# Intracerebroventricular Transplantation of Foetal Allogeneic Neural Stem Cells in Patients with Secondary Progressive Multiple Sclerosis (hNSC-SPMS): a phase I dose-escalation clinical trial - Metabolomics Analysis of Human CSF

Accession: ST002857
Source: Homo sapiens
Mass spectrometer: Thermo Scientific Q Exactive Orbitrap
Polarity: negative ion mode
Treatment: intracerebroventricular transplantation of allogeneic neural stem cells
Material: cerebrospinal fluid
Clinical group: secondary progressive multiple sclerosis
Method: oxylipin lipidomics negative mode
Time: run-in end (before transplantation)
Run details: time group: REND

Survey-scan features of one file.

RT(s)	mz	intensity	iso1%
309	583.2566	1.3e5	40
309	333.1382	8.6e4	-
309	605.2385	2.2e4	-
310	613.0757	7.2e4	50
310	505.3023	2.1e4	-
310	353.2160	2.1e4	-
310	553.0364	3.6e4	43
311	357.0141	2.6e5	-
311	359.0106	4.4e4	-
311	431.1235	3.0e4	42
311	597.0813	1.6e5	54
311	271.2281	8.1e4	17
311	643.0868	6.0e4	60
311	633.0579	3.1e4	57
311	477.3701	2.1e4	-
312	523.0624	2.5e5	41
312	559.0390	5.0e4	43
312	299.2593	4.7e4	-
312	569.0676	3.5e4	47
313	321.2108	8.1e4	17
313	531.3177	6.3e4	29
313	733.1374	1.1e5	56
313	355.2492	3.9e4	-
313	723.1081	3.2e4	69
314	387.0611	3.1e5	26
314	301.0232	1.6e5	-
314	498.0936	5.4e4	-
315	360.0105	2.1e4	-
316	519.1032	1.1e5	-
317	100.9322	3.2e5	-
317	165.2613	2.6e5	-
317	223.6757	1.8e5	-
317	164.8175	1.8e5	-
317	224.6711	1.4e5	-
317	579.6737	1.1e5	-
317	598.1300	1.0e5	-
317	301.0410	2.5e5	-
317	639.1823	2.1e5	-
317	150.9876	1.9e5	-
317	221.0483	1.7e5	-
